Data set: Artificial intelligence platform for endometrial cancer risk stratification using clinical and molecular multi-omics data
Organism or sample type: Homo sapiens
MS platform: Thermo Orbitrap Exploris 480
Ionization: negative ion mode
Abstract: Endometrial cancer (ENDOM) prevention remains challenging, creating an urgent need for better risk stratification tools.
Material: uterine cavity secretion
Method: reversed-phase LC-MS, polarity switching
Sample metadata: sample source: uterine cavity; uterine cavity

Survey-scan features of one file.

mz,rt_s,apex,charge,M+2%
265.144,413,8.5e5,-,-
397.178,413,7.8e5,-,-
272.112,413,7.1e5,-,-
355.249,413,5.6e5,1,-
121.102,414,7.5e5,-,-
652.344,414,6.8e5,1,-
274.192,414,5.3e5,-,-
247.095,414,1.1e6,-,-
319.111,414,1.1e6,1,32
183.139,414,1.0e6,-,-
223.170,415,1.4e6,1,-
141.092,415,1.1e6,-,-
238.077,416,2.2e6,2,-
83.025,416,3.4e6,-,-
163.076,416,2.9e6,1,-
155.027,416,2.6e6,1,35
96.960,416,2.5e6,-,-
514.284,416,1.3e6,1,-
251.165,416,4.7e5,-,-
268.117,416,4.4e5,-,-
243.160,417,3.2e6,1,6
203.083,417,1.2e6,-,-
277.181,417,8.5e5,-,-
422.230,417,7.6e5,-,-
661.252,417,6.1e5,1,-
341.114,417,5.7e5,-,-
225.149,417,5.3e5,-,-
291.088,418,2.8e6,1,-
627.375,418,2.3e6,1,-
309.171,418,1.7e6,1,-
225.070,418,1.0e6,2,-
567.186,418,7.6e5,1,-
315.099,418,6.7e5,-,-
441.159,418,6.5e5,-,-
267.044,418,6.0e5,-,-
223.134,418,5.9e5,-,-
363.096,418,5.2e5,-,-
95.953,418,5.0e5,-,-
79.958,418,4.4e5,-,-
283.191,418,4.3e5,-,-
154.064,418,2.0e6,-,-
582.244,418,1.6e6,-,-
333.207,418,4.9e5,-,-
121.029,419,3.2e6,-,-
270.207,419,1.7e6,1,-
293.137,419,4.7e5,-,-
391.285,420,1.8e6,1,-
225.111,420,8.9e5,-,-
253.108,420,8.8e5,-,-
490.216,420,4.5e5,-,-
255.160,420,3.9e6,1,-
199.170,420,2.2e6,1,-
213.150,420,8.2e5,-,-
495.296,420,6.6e5,-,-
277.142,420,6.1e5,-,-
213.067,421,8.3e5,1,-
349.166,421,4.6e5,-,-
397.205,422,3.7e6,1,-
427.216,422,9.9e5,-,-
267.114,422,4.0e6,1,-
528.177,422,2.6e6,1,-
357.265,422,1.2e6,1,-
149.061,423,2.1e6,1,-
96.960,423,1.7e6,-,-
466.257,423,1.1e6,1,-
92.928,423,1.1e6,-,-
174.002,423,7.1e5,-,-
255.079,423,6.4e5,-,-
478.198,423,4.6e5,1,-
83.025,424,3.4e6,-,-
195.139,424,2.7e6,1,-
239.129,424,2.1e6,1,9
679.538,424,4.1e6,1,9
779.499,424,2.9e6,1,17
655.493,424,2.6e6,1,37
619.516,424,2.4e6,1,10
200.012,424,1.6e6,-,-
309.171,424,1.1e6,1,-
443.156,424,7.2e5,1,-
75.835,424,7.1e5,-,-
665.522,424,5.4e5,1,-
191.108,424,5.3e5,-,-
202.009,424,5.1e5,-,-
279.160,424,4.6e5,-,-
537.251,425,4.6e6,1,7
451.177,425,2.3e6,1,-
454.152,425,1.7e6,1,-
116.972,425,9.7e5,-,-
163.076,425,9.3e5,-,-
285.125,425,6.6e5,-,-
1163.487,425,5.3e5,1,-
155.108,425,4.5e5,-,-
427.133,425,4.4e5,-,-
603.222,426,3.6e6,1,10
625.204,426,1.3e6,1,11
361.260,426,9.0e5,-,-
267.160,426,5.3e5,-,-
290.122,426,5.7e5,-,-
459.203,426,5.4e5,-,-
323.186,426,4.5e5,-,-
